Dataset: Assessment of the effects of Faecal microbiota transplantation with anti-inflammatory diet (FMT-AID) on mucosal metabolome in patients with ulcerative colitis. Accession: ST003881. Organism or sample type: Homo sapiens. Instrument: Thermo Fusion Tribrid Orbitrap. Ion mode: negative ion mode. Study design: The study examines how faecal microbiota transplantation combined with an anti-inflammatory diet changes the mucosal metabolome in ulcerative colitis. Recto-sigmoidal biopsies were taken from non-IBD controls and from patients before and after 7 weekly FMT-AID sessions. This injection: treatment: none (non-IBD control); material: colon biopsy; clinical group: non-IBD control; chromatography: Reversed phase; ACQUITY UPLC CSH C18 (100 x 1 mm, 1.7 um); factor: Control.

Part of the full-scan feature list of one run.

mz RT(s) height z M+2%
116.9284 420 1.1e6 - -
221.9469 420 2.3e5 - -
91.0035 425 5.3e6 - -
112.9855 425 1.3e6 - -
89.0243 429 1.8e6 - -
112.9855 429 1.2e6 - -
165.0192 429 2.2e5 1 -
180.9732 429 1.5e5 - -
89.0243 434 1.8e6 - -
131.0712 434 1.5e5 - -
91.0035 439 5.5e6 - -
89.0242 439 1.8e6 - -
158.9784 441 1.3e5 - -
91.0035 450 5.3e6 - -
329.1244 453 4.1e5 1 -
165.0556 455 1.6e5 1 -
91.0035 457 5.5e6 - -
91.0035 459 5.4e6 - -
89.0243 459 1.7e6 - -
89.0242 462 1.7e6 - -
112.9854 462 1.2e6 - -
116.9284 462 1.1e6 - -
91.0035 464 5.3e6 - -
183.0662 464 2.3e5 1 -
173.0819 468 2.8e5 1 -
202.1085 469 7.7e5 1 -
112.9855 471 1.2e6 - -
116.9283 475 1.1e6 - -
115.9206 477 7.2e5 - -
91.0035 480 5.3e6 - -
130.9440 480 7.7e5 - -
171.0662 480 3.6e5 1 -
236.0929 480 3.3e5 1 -
132.9233 482 1.7e5 - -
91.0035 484 5.3e6 - -
116.9284 484 1.1e6 - -
100.9335 484 7.3e5 - -
89.0243 485 1.5e6 - -
91.0035 487 5.3e6 - -
100.9334 487 7.4e5 - -
91.0035 492 5.3e6 - -
130.9440 492 7.8e5 - -
115.9205 492 7.4e5 - -
211.0547 492 1.6e5 1 7
91.0034 496 5.1e6 - -
193.0531 498 4.4e6 - -
193.0460 498 3.4e6 - -
91.0036 498 3.2e6 - -
193.0563 498 2.4e6 - -
193.0438 498 1.9e6 - -
91.0046 498 1.7e6 - -
193.0399 498 1.4e6 1 -
91.0032 498 1.3e6 - -
193.0587 498 1.3e6 - -
193.0552 498 1.2e6 - -
91.0005 498 6.0e5 - -
91.0056 498 5.9e5 - -
193.0421 498 5.9e5 - -
116.9301 498 2.2e5 - -
261.0239 498 2.2e5 - -
193.0507 500 3.9e7 1 1
261.0382 500 2.7e6 1 1
409.0905 500 8.6e5 1 2
121.0294 500 4.4e5 1 -
323.0089 500 4.1e5 1 -
149.0608 500 2.9e5 1 -
329.0256 500 2.6e5 1 -
121.0658 500 2.5e5 1 -
278.0284 500 2.4e5 1 -
477.0781 500 1.9e5 1 -
471.0605 500 1.6e5 1 -
289.0386 500 1.5e5 1 -
292.9760 500 1.4e5 1 -
193.0465 501 1.8e5 - -
89.0242 503 1.4e6 - -
187.0977 505 1.1e6 1 -
112.9854 507 1.2e6 - -
100.9335 507 7.3e5 - -
89.0243 508 1.2e6 - -
232.0594 510 1.7e5 - -
100.9335 512 8.4e5 - -
137.0243 512 1.5e5 1 -
91.0035 514 5.2e6 1 -
165.9790 514 3.2e5 1 8
214.1449 517 1.4e5 1 -
89.0243 519 1.3e6 - -
100.9334 519 9.2e5 - -
112.9855 521 1.4e6 - -
454.2214 524 2.8e5 - -
116.9284 526 1.1e6 - -
405.1920 528 3.0e5 1 -
91.0035 530 5.1e6 - -
112.9854 530 1.5e6 1 1
89.0243 530 1.2e6 - -
201.1132 530 2.6e5 1 -
242.9436 531 3.0e5 - -
310.9311 533 1.5e5 1 -
91.0035 535 4.8e6 - -
112.9855 537 1.5e6 - -
228.1606 537 2.3e5 1 -
91.0035 539 5.0e6 - -
248.9606 539 1.7e5 1 -
115.9205 540 1.0e6 - -
385.2233 546 3.0e5 1 -
251.0926 546 1.6e5 - -
116.9283 547 1.0e6 - -
115.9205 549 1.1e6 - -
221.0820 549 2.5e5 1 -
215.1289 549 1.9e5 - -
230.9970 551 5.5e5 1 4
242.1763 555 4.2e6 1 -
310.1637 555 2.9e5 - -
369.2283 556 9.4e5 1 2
349.2022 556 4.2e5 1 6
251.1290 556 3.2e5 1 -
367.2127 556 2.8e5 1 -
313.1195 556 2.2e5 1 -
249.1133 556 1.7e5 - -
193.0870 558 8.9e5 1 -
390.2498 558 6.2e5 1 -
253.1446 558 3.9e5 1 -
91.0035 560 4.4e6 - -
383.2440 560 5.3e5 1 3
251.0926 560 2.5e5 1 -
207.1027 560 2.1e5 1 -
419.2052 562 5.0e5 1 -
315.1967 562 1.5e5 - -
351.2179 563 7.5e6 1 2
130.9440 563 1.5e6 - -
660.1678 563 1.1e6 1 8
333.2073 563 5.1e5 1 -
414.2135 563 4.8e5 1 -
387.1945 563 4.8e5 1 30
451.1430 563 3.3e5 - -
329.2335 563 3.0e5 1 -
646.1887 563 2.0e5 1 -
353.2333 565 1.3e6 1 -
229.1446 565 1.8e5 - -
513.2454 565 1.6e5 - -
100.9334 567 1.0e6 - -
420.2505 569 2.1e7 1 4
374.2450 569 2.7e6 1 2
410.2219 569 6.7e5 1 30
269.0781 571 4.8e5 1 -
437.2405 571 4.2e5 1 -
130.9440 572 1.6e6 - -
506.1963 572 6.7e5 1 4
207.1391 572 1.9e5 1 -
100.9334 574 1.1e6 - -
293.1761 576 4.4e6 1 1
309.1709 576 1.3e6 1 -
239.1290 576 4.1e5 1 -
361.1633 576 2.2e5 1 -
236.1055 576 1.5e5 - -
320.2232 578 2.7e5 - -
315.1967 578 1.5e5 1 -
333.2073 579 2.1e6 1 2
568.3620 579 1.2e6 1 5
243.1603 579 7.1e5 1 -
187.1339 581 6.3e5 1 -
335.2229 581 3.9e5 1 -
379.2491 581 2.7e5 1 -
399.2025 581 2.5e5 1 54
450.2991 581 1.8e5 1 -
395.2440 583 1.9e6 1 -
327.2331 583 5.6e5 1 -
345.2283 583 2.8e5 1 -
263.1654 583 2.5e5 1 -
431.2207 583 2.4e5 - -
270.2076 583 1.9e5 - -
441.2494 583 1.6e5 - -
194.0822 585 3.8e5 - -
507.2727 587 2.4e5 1 -
435.2502 588 1.6e7 1 4
130.9441 588 1.1e6 - -
471.2267 588 8.7e5 1 29
291.1603 588 3.0e5 1 -
503.2375 588 2.1e5 1 -
91.0035 592 4.0e6 - -
433.2346 592 7.6e5 1 -
464.3018 592 7.2e5 1 4
390.2399 592 6.6e5 1 -
267.1140 594 2.8e5 1 -
387.2866 594 1.8e5 - -
257.1760 594 1.6e5 - -
315.2542 597 1.8e5 1 -
303.2331 599 4.2e6 1 2
91.0035 599 3.6e6 - -
480.3096 599 3.1e6 1 4
266.1036 599 1.7e6 1 -
100.9334 601 1.3e6 - -
115.9205 601 1.2e6 - -
328.7641 601 1.3e5 - -
253.0831 604 7.7e6 1 1
233.1548 604 8.4e5 1 -
277.1811 604 1.8e5 1 -
453.3334 604 1.3e5 1 -
279.1967 606 1.6e6 1 -
279.2331 608 1.9e5 1 -
277.1447 608 1.5e5 1 -
115.9206 611 1.1e6 - -
343.2490 611 3.4e5 1 -
221.1548 611 2.1e5 - -
281.2124 613 4.1e5 1 -
297.1531 615 8.9e5 1 5
265.1481 615 7.5e5 1 4
293.2124 615 2.3e5 1 -
599.3205 615 2.1e5 - -
582.5106 615 1.8e5 1 -
483.2729 615 1.3e5 - -
317.2124 619 6.9e5 1 -
506.3253 619 2.1e5 1 5
269.2124 620 2.0e5 1 -
130.9441 622 1.2e6 - -
100.9335 622 1.1e6 - -
529.2808 622 1.6e5 - -
271.2280 624 5.4e5 1 -
295.2280 626 4.5e6 1 2
481.3648 626 2.2e6 1 4
250.1450 626 4.9e5 1 -
567.3108 626 3.6e5 1 -
498.3549 626 2.1e5 1 -
471.3360 626 2.1e5 1 33
363.2154 626 1.5e5 - -
307.2281 628 2.8e5 1 -
293.2125 628 2.7e5 1 -
346.1449 628 2.2e5 1 -
319.2280 629 4.4e6 1 2
317.2124 629 2.9e5 - -
371.2440 629 1.9e5 1 -
387.2154 629 1.4e5 - -
498.2628 631 1.2e6 1 -
276.1607 631 7.1e5 1 -
343.2279 631 2.9e5 1 -
311.2229 631 1.5e5 - -
329.2487 631 1.3e5 1 -
512.2994 633 6.1e5 1 -
417.2413 633 3.3e5 - -
424.2472 633 2.4e5 1 -
747.5664 633 2.0e5 1 11
415.2257 633 1.5e5 1 -
655.3604 633 1.5e5 1 -
91.0035 636 3.9e6 - -
297.2437 636 4.7e5 1 -
562.3153 636 1.4e5 1 -
321.2437 638 7.5e5 1 -
347.1716 638 5.4e5 1 -
345.2436 638 3.5e5 1 -
474.2627 638 2.5e5 - -
130.9441 640 1.2e6 - -
325.1844 642 4.0e6 1 5
311.1688 642 2.9e6 1 4
339.2000 642 2.4e6 1 4
450.2628 642 1.6e6 1 3
538.3151 642 1.1e6 1 4
464.3148 644 2.1e6 1 3
551.3855 644 3.1e5 1 -
500.2785 647 7.9e6 1 4
100.9334 647 1.4e6 - -
524.2784 647 9.3e5 1 4
259.0283 647 2.0e5 - -
115.9205 649 1.3e6 - -
436.3434 649 3.0e5 1 -
526.3150 649 3.0e5 1 -
297.2437 651 2.5e5 - -
347.2593 651 2.1e5 1 -
323.2594 651 1.6e5 1 -
255.2331 651 1.4e5 1 -
438.2628 651 1.3e5 1 -
564.3308 652 2.2e6 1 5
299.2593 652 8.2e5 1 2
588.3308 652 5.6e5 1 6
711.4228 654 5.3e5 1 9
529.2808 654 2.3e5 1 -
435.2506 654 2.3e5 1 -
476.2784 656 3.5e6 1 3
526.2941 656 9.9e5 1 4
552.3308 658 2.1e5 1 -
464.2784 660 4.2e5 1 -
249.1497 660 2.2e5 1 -
333.2565 661 1.2e6 1 -
502.2941 661 9.2e5 1 4
466.3304 661 1.6e5 1 -
91.0035 663 3.7e6 - -
495.3094 665 4.2e5 1 4
608.3184 665 1.8e5 1 -
540.3309 667 1.2e7 1 5
422.2680 667 1.4e5 1 -
452.2785 668 9.2e6 1 3
115.9205 672 1.2e6 - -
460.2834 672 3.2e5 1 -
281.2488 672 2.2e5 1 -
528.3097 674 5.8e5 1 4
449.2675 674 3.3e5 1 3
566.3465 677 3.4e6 1 5
478.2941 679 1.3e7 1 4
695.4280 679 3.7e6 1 10
403.3066 681 2.9e5 1 -
546.2816 681 1.6e5 1 -
693.4124 683 3.9e5 1 -
100.9335 684 9.5e5 - -
524.3358 684 1.7e5 1 -
271.2280 686 4.4e5 1 -
436.2835 688 1.1e7 1 3
554.3464 688 3.3e5 1 5
301.2175 690 2.4e6 1 2
419.3016 690 2.5e5 1 -
504.2710 690 1.6e5 1 -
466.2940 691 9.1e5 1 3
513.2753 693 2.1e5 - -
592.3623 693 2.0e5 1 6
327.2542 693 2.0e5 1 -
473.2828 693 1.6e5 - -
526.3515 695 3.7e5 1 -
504.3097 695 3.4e5 1 5
804.5768 695 2.3e5 1 14
438.2990 697 9.4e5 1 3
391.2256 697 2.3e5 1 -
100.9334 699 1.5e6 - -
568.3623 700 1.7e5 1 -
462.2992 702 5.1e6 1 3
480.3096 704 7.2e5 1 3
599.3205 707 2.6e5 1 7
91.0035 709 3.5e6 - -
524.2995 709 4.1e5 1 4
552.3673 709 1.7e5 1 -
450.2991 711 3.7e5 1 4
192.9288 713 2.0e5 - -
304.9142 715 1.9e5 1 -
130.9440 716 2.6e6 - -
115.9205 716 2.4e6 - -
464.3147 716 1.4e5 1 -
116.9207 718 2.7e5 - -
100.9334 720 2.5e6 - -
112.9855 720 1.4e6 - -
132.9233 720 4.7e5 - -
131.9442 720 3.1e5 1 -
180.8620 720 1.6e5 - -
99.9256 720 1.5e5 - -
91.0035 722 3.8e6 - -
130.9440 722 2.6e6 1 1
115.9205 722 2.4e6 - -
170.8332 722 3.0e5 1 48
101.9336 722 3.0e5 1 -
168.8362 722 1.8e5 - -
100.9334 725 2.4e6 - -
116.9283 725 1.7e6 - -
232.0594 729 2.8e5 2 -
112.9855 731 1.5e6 - -
91.0035 732 4.4e6 - -
115.9206 732 2.0e6 - -
130.9440 734 1.9e6 - -
146.9658 736 3.1e5 - -
116.9284 739 1.7e6 - -
100.9335 739 1.4e6 - -
112.9855 739 1.3e6 - -
164.9272 741 1.7e5 - -
116.9284 743 1.8e6 - -
89.0242 743 1.1e6 - -
110.9756 748 1.6e5 - -
221.9469 750 4.0e5 - -
102.9566 750 1.7e5 - -
91.0035 752 4.9e6 - -
91.0035 761 4.9e6 - -
116.9284 763 1.6e6 - -
91.0035 764 4.9e6 - -
91.0035 777 5.0e6 - -
89.0242 777 1.7e6 - -
91.0035 780 4.9e6 - -
112.9855 780 1.1e6 - -
89.0242 786 1.8e6 - -
91.0035 789 5.1e6 - -
91.0035 795 4.9e6 - -
116.9284 795 1.3e6 - -
91.0035 802 5.0e6 - -
89.0243 806 2.0e6 - -
91.0035 809 4.9e6 - -
89.0242 813 2.0e6 - -
112.9855 813 1.1e6 - -
91.0035 818 5.1e6 - -
89.0243 818 2.1e6 - -
91.0035 825 4.9e6 - -
96.9600 829 6.3e5 - -
89.0243 830 2.0e6 - -
